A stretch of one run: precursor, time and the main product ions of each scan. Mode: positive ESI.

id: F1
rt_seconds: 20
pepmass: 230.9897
peakList:
  230.9928: 100
  184.0138: 17
  126.0903: 16
  208.8858: 15
  155.0390: 13
  185.0606: 11
  83.0245: 10
  172.0925: 10
  167.0827: 10
  164.9950: 9
  178.9754: 9
  98.9889: 8
  118.0839: 8
  158.1112: 8
  128.0319: 8
  189.1066: 8
  210.9220: 4

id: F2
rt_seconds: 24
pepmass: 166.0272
peakList:
  162.0064: 100
  151.1018: 67
  143.9662: 61
  124.0909: 54
  143.9989: 48
  125.9851: 41
  141.9918: 41
  144.9974: 39
  124.0523: 35
  84.9583: 32
  141.0162: 27
  149.0426: 27
  74.9535: 23
  119.0472: 22

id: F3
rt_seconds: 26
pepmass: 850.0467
peakList:
  808.0009: 100
  850.0533: 52
  809.0078: 18
  675.9774: 11
  245.9402: 5
  543.9707: 4
  563.9655: 3
  299.9289: 3
  460.9838: 3
  810.0077: 3
  215.0200: 2
  471.9577: 2
  394.9398: 2
  416.8731: 2
  523.9642: 2
  569.7381: 2

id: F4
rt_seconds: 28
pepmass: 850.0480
peakList:
  808.0017: 100
  850.0460: 24
  809.0130: 11
  675.9860: 8
  543.9683: 6
  245.9370: 4
  807.9056: 4
  655.9578: 4
  247.9330: 3
  695.9868: 3
  175.9854: 3
  208.9590: 3
  299.9281: 3
  276.9716: 3
  212.9130: 3
  285.0085: 3
  583.9773: 3
  381.4307: 2
  808.8947: 2
  493.9622: 2
  246.9208: 2
  247.0597: 2

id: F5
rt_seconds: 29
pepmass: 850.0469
peakList:
  808.0024: 100
  850.0509: 26
  809.0019: 12
  675.9896: 10
  563.9595: 6
  431.9441: 5
  808.9424: 5
  807.8728: 5
  543.9662: 4
  695.9778: 4
  810.0023: 4
  693.9833: 4
  245.9349: 4
  306.8540: 3
  433.9471: 3
  319.9341: 2
  677.9906: 2
  757.2377: 2
  757.3857: 2
  173.9969: 2
  217.0179: 2
  411.9446: 2
  486.9649: 2

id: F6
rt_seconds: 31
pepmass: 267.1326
peakList:
  267.1323: 100
  253.9236: 15
  85.1022: 14
  148.0030: 14
  251.2118: 13
  223.1235: 11
  136.0654: 10
  146.9621: 10
  172.0979: 10
  167.9945: 10
  248.0525: 10
  248.9832: 9
  168.9226: 8
  95.0864: 8
  227.9527: 8
  143.1429: 8
  207.9703: 7
  155.0831: 7
  153.0635: 6
  239.8942: 5

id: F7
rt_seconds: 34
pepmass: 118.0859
peakList:
  118.0870: 100
  118.0583: 16
  118.5153: 9
  116.9679: 5

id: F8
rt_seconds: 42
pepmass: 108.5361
peakList:
  98.5126: 100
  96.0073: 15
  99.0012: 13

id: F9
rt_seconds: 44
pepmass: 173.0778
peakList:
  173.0772: 100
  150.0148: 81
  132.0070: 17
  112.0370: 12
  149.9350: 12
  82.0388: 10
  130.0381: 10
  149.9742: 10
  167.9468: 10
  131.9738: 9
  161.9818: 9
  131.9510: 9
  154.1171: 9
  114.0891: 8
  122.0207: 7

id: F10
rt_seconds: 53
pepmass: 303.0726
peakList:
  127.0385: 100
  303.0731: 23
  170.0183: 21
  280.9787: 18
  221.0658: 16
  124.9970: 14
  207.1439: 13
  270.9893: 13
  115.0254: 11
  128.0421: 9
  201.0508: 8
  289.9629: 8
  256.8795: 8
  179.0228: 7
  244.9205: 7
  222.0695: 7
  164.9876: 6
  205.0328: 6
  301.1590: 6
  267.2640: 6
  220.9532: 5
  276.9984: 4
  255.0178: 4

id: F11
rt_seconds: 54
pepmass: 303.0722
peakList:
  127.0378: 100
  303.0720: 25
  128.0415: 16
  244.8622: 12
  237.0070: 11
  213.9088: 10
  274.9121: 10
  129.0562: 10
  275.0837: 10
  290.0075: 10
  224.0095: 10
  225.0969: 10
  165.0494: 9
  203.9504: 9
  187.0074: 8
  214.0370: 8
  143.1115: 8
  265.0558: 8
  127.0145: 7
  141.9825: 7
  276.8238: 7
  284.8973: 7
  211.0465: 7
  185.0804: 6
  254.8827: 6
  284.0872: 6
  285.2450: 6
  204.0368: 5

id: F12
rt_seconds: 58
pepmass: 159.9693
peakList:
  159.9675: 100
  141.9607: 21
  149.9907: 13
  107.9960: 12
  131.9721: 12
  154.9420: 12
  113.9486: 10
  153.9505: 9
  135.9483: 9
  133.9077: 5

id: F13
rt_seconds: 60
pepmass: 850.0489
peakList:
  807.9999: 100
  850.0560: 24
  809.0081: 22
  675.9932: 7
  411.9415: 4
  173.9943: 4
  655.9691: 3
  440.9314: 3
  588.8240: 3
  684.8444: 3
  227.9308: 3
  743.7220: 3
  241.1474: 3
  299.9238: 3
  339.9379: 3
  742.7000: 3
  592.8894: 2
  252.9646: 2
  325.0180: 2
  765.9512: 2
  256.9609: 2
  295.9711: 2
  319.9308: 2
  613.3431: 2
  844.5575: 2
  211.9465: 2
  234.9694: 2
  245.9308: 2
  300.9264: 2
  337.9156: 2
  680.9644: 2

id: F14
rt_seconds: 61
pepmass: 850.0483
peakList:
  808.0063: 100
  850.0465: 37
  809.0037: 17
  675.9756: 10
  810.0006: 6
  328.9722: 5
  416.9380: 5
  469.9836: 4
  471.9548: 4
  235.0427: 4
  543.9639: 4
  789.9934: 4
  807.8405: 4
  430.9551: 4
  694.9943: 4
  808.5649: 3
  676.3655: 3
  807.6650: 3
  244.9235: 3
  431.9559: 3
  655.9787: 3
  694.8860: 3
  234.9613: 3
  524.8110: 3
  563.9718: 3
  676.0164: 3
  315.9311: 3
  649.3714: 3
  154.9992: 2
  246.9203: 2
  500.9908: 2
  580.7883: 2
  757.8349: 2
  801.4697: 2
  317.9313: 2
  543.9283: 2

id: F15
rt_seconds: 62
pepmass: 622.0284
peakList:
  622.0331: 100
  393.9685: 10
  245.9355: 7
  540.9906: 7
  244.9265: 6
  540.0040: 6
  538.8365: 6
  200.9843: 6
  361.1131: 5
  248.9249: 5
  333.8072: 5
  333.9401: 5
  383.0032: 5
  456.0088: 5
  428.8594: 4
  212.9158: 4
  238.9449: 4
  266.9274: 4
  395.9612: 4
  190.9766: 4
  375.9663: 4
  203.9686: 4
  331.9559: 4
  461.9580: 4
  351.9448: 4
  475.9918: 4
  311.9467: 3
  455.9764: 3
  332.2287: 3
  388.8020: 3
  480.8676: 3
  518.9542: 3
  214.9917: 3
  558.0161: 3
  573.8344: 3
  182.9752: 3

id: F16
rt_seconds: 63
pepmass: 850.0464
peakList:
  807.9985: 100
  809.0039: 29
  850.0513: 27
  675.9785: 16
  563.9760: 8
  246.9205: 8
  175.9918: 7
  185.9481: 6
  319.9297: 6
  583.9650: 5
  431.9371: 5
  807.8874: 5
  756.7600: 5
  164.9247: 4
  157.0574: 4
  658.7880: 4
  809.5551: 4
  357.9491: 4
  392.0327: 4
  543.9656: 4
  771.3076: 4
  658.0439: 4
  767.2759: 4
  348.9680: 3
  603.9816: 3
  162.9604: 3
  183.0573: 3
  237.9441: 3
  442.4144: 3
  677.8896: 3
  359.9018: 3
  592.0496: 3
  195.9539: 3
  462.9695: 3
  523.9570: 3
  739.8287: 3

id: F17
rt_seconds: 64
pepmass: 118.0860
peakList:
  118.0862: 100
  99.0410: 7

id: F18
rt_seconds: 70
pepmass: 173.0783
peakList:
  173.0820: 100
  150.0139: 21
  132.0054: 17
  145.1030: 16
  151.0168: 15
  151.0327: 10
  142.9853: 10
  170.9710: 9
  143.9993: 9
  133.1012: 8
  154.9482: 8
  156.9541: 6
  112.0742: 6
  162.0029: 6
  84.9600: 5

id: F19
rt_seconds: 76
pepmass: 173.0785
peakList:
  173.0770: 100
  150.0194: 17
  169.0030: 13
  131.9284: 12
  125.9602: 12
  143.9946: 11
  150.9590: 9
  84.9559: 4

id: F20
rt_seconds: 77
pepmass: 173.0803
peakList:
  173.0786: 100
  143.9997: 23
  150.0125: 23
  84.9602: 14
  149.9408: 11
  162.0081: 10
  144.9585: 9
  167.9413: 9
  95.0875: 8
  125.9861: 8
  102.9678: 7
  127.0783: 6
  131.9996: 5
  139.0014: 4

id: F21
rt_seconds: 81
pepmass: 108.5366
peakList:
  96.0092: 100
  87.0056: 62
  90.9404: 62
  87.1106: 46
  87.0936: 19
  96.1333: 17

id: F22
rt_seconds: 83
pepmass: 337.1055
peakList:
  337.1062: 100
  296.8916: 13
  142.9407: 13
  335.1867: 12
  84.0758: 11
  335.1219: 11
  158.9375: 11
  159.0521: 11
  186.9362: 10
  306.8768: 10
  293.9591: 9
  217.1124: 9
  162.0216: 8
  235.1274: 8
  224.9263: 8
  284.9986: 7
  194.0572: 7
  313.0137: 6
  301.0000: 5

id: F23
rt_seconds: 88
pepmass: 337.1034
peakList:
  337.1045: 100
  89.0611: 14
  197.1400: 14
  128.0386: 12
  290.0251: 11
  306.9745: 11
  335.2314: 10
  162.0542: 9
  284.9863: 9
  129.0572: 8
  163.0548: 8
  254.0045: 8
  172.0897: 8
  170.9645: 7
  200.8589: 7
  119.0000: 6
  311.0518: 6
  137.0575: 6
  197.0052: 6
  308.9830: 6
  308.0138: 5
  331.8974: 5
  218.9745: 4
  261.7923: 4

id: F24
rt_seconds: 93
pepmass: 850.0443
peakList:
  807.9951: 100
  850.0523: 38
  808.9898: 15
  675.9838: 11
  807.9161: 10
  583.9562: 7
  230.9240: 6
  563.9814: 6
  319.9389: 6
  572.7296: 5
  693.8157: 5
  451.9508: 5
  753.6535: 5
  265.9493: 5
  248.9174: 4
  411.9469: 4
  210.9162: 4
  175.9900: 4
  701.9353: 4
  305.9233: 4
  475.9553: 3
  501.0048: 3
  778.0810: 3
  810.0130: 3
  339.9355: 3
  340.9165: 3
  359.0155: 3
  143.0544: 3
  358.9136: 3
  379.0317: 3
  504.8469: 3
  603.8402: 3
  808.6411: 3
  527.9324: 3
  570.7509: 3
  449.9606: 3

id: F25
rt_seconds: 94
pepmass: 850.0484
peakList:
  808.0015: 100
  850.0430: 32
  809.0030: 17
  675.9802: 13
  175.9887: 9
  245.9353: 8
  563.9598: 7
  319.9344: 6
  503.9506: 5
  673.2910: 5
  429.9655: 5
  743.7654: 5
  413.0396: 4
  236.9586: 4
  320.9697: 4
  411.9363: 4
  543.9629: 4
  689.9507: 4
  695.4759: 4
  304.9400: 4
  787.7382: 4
  266.9325: 4
  452.1821: 4
  163.8967: 3
  604.3688: 3
  694.9917: 3
  257.9428: 3
  315.9421: 3
  348.9802: 3
  730.3093: 3
  807.8116: 3
  578.7440: 3
  582.1108: 3
  808.8659: 3
  425.8496: 3
  543.9339: 3

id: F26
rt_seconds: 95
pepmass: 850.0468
peakList:
  808.0076: 100
  850.0497: 25
  809.0102: 12
  808.9609: 9
  675.9752: 8
  693.9906: 8
  695.2621: 7
  257.9506: 6
  245.9058: 6
  452.0160: 6
  474.2122: 5
  735.3603: 5
  521.9509: 5
  620.4603: 5
  655.9703: 5
  357.9411: 5
  465.5363: 4
  246.9153: 4
  183.9537: 4
  248.9190: 4
  129.0509: 4
  165.9402: 4
  192.0524: 4
  808.7227: 4
  108.0440: 3
  391.9251: 3
  679.8660: 3
  720.8344: 3
  232.2738: 3
  240.9982: 3
  358.9319: 3
  694.9052: 3
  225.0226: 3
  341.9109: 3
  431.9534: 3
  523.9631: 3

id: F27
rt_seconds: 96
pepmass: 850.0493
peakList:
  808.0027: 100
  808.9999: 29
  850.0505: 29
  675.9974: 21
  543.9545: 7
  655.9698: 6
  325.9918: 6
  359.9485: 6
  83.0175: 4
  451.9503: 4
  431.9230: 4
  300.9304: 4
  299.9308: 4
  563.9841: 4
  471.9504: 3
  258.9510: 3
  595.8317: 3
  233.9589: 3
  297.9269: 3
  319.9284: 3
  520.3350: 3
  175.0310: 3
  179.9835: 3
  574.8913: 3
  808.8867: 3
  405.0199: 3
  431.9680: 3
  433.9047: 3
  669.2635: 3
  674.8070: 3
  807.8964: 3
  264.9338: 2
  266.9277: 2
  552.0212: 2
  615.9501: 2
  225.9140: 2

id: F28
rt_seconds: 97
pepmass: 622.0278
peakList:
  622.0303: 100
  379.8999: 9
  540.0079: 8
  267.9434: 8
  289.9588: 8
  436.8817: 6
  349.9563: 6
  476.0013: 6
  204.0654: 5
  269.9611: 5
  413.9778: 5
  559.0170: 5
  479.0075: 4
  420.2296: 4
  484.3430: 4
  620.0321: 4
  398.9124: 4
  565.9491: 4
  250.9093: 4
  254.9254: 4
  600.8784: 4
  356.8824: 3
  466.9804: 3
  532.9651: 3
  557.9688: 3
  265.9405: 3
  269.9298: 3
  411.9819: 3
  497.0020: 3
  552.4207: 3
  290.9240: 3
  486.9778: 3
  249.9640: 3
  292.9434: 3
  271.9360: 2
  499.9644: 2

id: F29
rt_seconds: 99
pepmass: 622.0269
peakList:
  622.0287: 100
  540.0114: 14
  558.0150: 7
  329.9566: 7
  475.9936: 6
  574.9307: 5
  291.9059: 5
  221.9838: 5
  213.8835: 5
  391.0896: 5
  270.9740: 4
  411.9871: 4
  185.0304: 4
  415.9675: 4
  267.9369: 4
  328.9433: 4
  132.0418: 4
  382.8690: 4
  393.9655: 4
  262.0594: 4
  391.8385: 4
  429.0496: 4
  287.9439: 4
  180.9738: 3
  306.9818: 3
  328.0273: 3
  355.0643: 3
  247.9383: 3
  338.1242: 3
  210.9168: 3
  228.9328: 3
  290.9834: 3
  417.9420: 3
  514.8240: 3
  538.0038: 3
  373.9652: 3

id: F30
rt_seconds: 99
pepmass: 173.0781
peakList:
  173.0771: 100
  150.0147: 35
  162.0128: 14
  164.0263: 12
  89.8813: 11
  88.0136: 11
  125.9633: 10
  127.0396: 9
  84.9600: 9

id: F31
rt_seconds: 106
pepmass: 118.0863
peakList:
  118.0864: 100
  94.0140: 10

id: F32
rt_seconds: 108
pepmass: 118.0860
peakList:
  118.0874: 100
  74.9526: 11

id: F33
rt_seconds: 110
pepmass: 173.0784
peakList:
  173.0756: 100
  84.9603: 16
  143.9952: 14
  162.0070: 14
  150.0138: 12
  154.9668: 10
  113.0561: 10
  140.9774: 7
  149.9423: 7
  146.0402: 7
  102.9684: 6
  168.0199: 5
  170.2077: 4

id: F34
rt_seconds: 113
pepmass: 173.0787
peakList:
  173.0793: 100
  150.0134: 51
  84.9588: 18
  143.9989: 18
  162.0104: 10
  156.9645: 7
  162.9841: 7
  149.9384: 5
  131.9282: 5
  125.9862: 5
  128.9894: 4
  167.9512: 4

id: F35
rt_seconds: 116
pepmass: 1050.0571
peakList:
  129.0506: 100
  130.0556: 11
  921.9970: 11
  943.9761: 8
  960.2051: 7
  570.1711: 5
  595.8156: 5
  918.9178: 5
  675.2793: 5
  762.8267: 5
  921.8389: 5
  130.1587: 4
  711.7629: 4
  1005.9612: 4
  693.8481: 4
  832.8260: 4
  629.0570: 4
  927.5593: 4
  978.9125: 4
  1041.5687: 4
  440.9265: 3
  868.7714: 3
  726.8669: 3
  731.7722: 3
  1006.8262: 3
  637.7927: 3
  855.7305: 3
  1029.9050: 3
  531.8745: 2
  914.1342: 2
  945.9545: 2
  988.5090: 2
  565.8007: 2
  873.7927: 2
  922.6844: 2
  974.7690: 2

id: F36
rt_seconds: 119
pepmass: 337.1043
peakList:
  337.1029: 100
  162.0533: 61
  335.2238: 12
  273.1099: 12
  198.9559: 11
  200.0535: 10
  152.9512: 10
  217.9494: 10
  313.0702: 10
  301.0478: 9
  218.0244: 9
  306.8974: 9
  315.9807: 9
  130.0715: 8
  226.9656: 8
  277.2169: 8
  74.9305: 8
  230.8968: 7
  278.2040: 7
  161.0771: 7
  239.8722: 7
  249.9391: 7
  330.0147: 7
  227.0390: 6
  335.1148: 6
  247.9616: 6
  215.0381: 5

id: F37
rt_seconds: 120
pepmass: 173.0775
peakList:
  173.0778: 100
  150.0179: 24
  143.9982: 16
  162.0107: 13
  133.9741: 8
  102.9708: 7
  131.9995: 7
  125.9858: 6
  136.1221: 6
  84.9580: 5
  167.9577: 5
  156.9632: 3

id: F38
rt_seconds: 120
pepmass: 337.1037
peakList:
  337.1006: 100
  162.0559: 18
  109.1024: 11
  189.0916: 11
  163.0623: 11
  297.0094: 11
  140.0662: 10
  258.9662: 10
  120.0785: 10
  222.0230: 10
  254.0333: 9
  278.1964: 9
  331.2203: 6
  334.9969: 5

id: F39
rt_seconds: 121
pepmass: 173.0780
peakList:
  173.0767: 100
  150.0126: 46
  151.0204: 20
  84.9615: 18
  112.0461: 11
  164.9512: 11
  89.9375: 10
  133.9817: 10
  148.9722: 8
  170.1102: 8
  124.0050: 8
  158.9815: 8
  133.9272: 8
  149.9419: 7
  143.9975: 7
  162.0078: 6
  150.8992: 6
  132.0001: 5
  149.0209: 5
  166.9810: 5
  124.0581: 5

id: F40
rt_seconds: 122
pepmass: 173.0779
peakList:
  173.0797: 100
  143.9997: 16
  84.9586: 14
  149.9426: 11
  155.0686: 10
  170.9661: 10
  150.0162: 9
  162.9989: 9
  170.9981: 8
  171.0291: 8
  144.9962: 7
  157.0843: 7
  167.9493: 7
  144.0531: 7
  114.0936: 6
  154.9568: 5
  169.9482: 4

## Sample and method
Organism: Mus musculus
Acquired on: maXis
Treatment: saline, no Streptococcus
Material: urine
Dataset: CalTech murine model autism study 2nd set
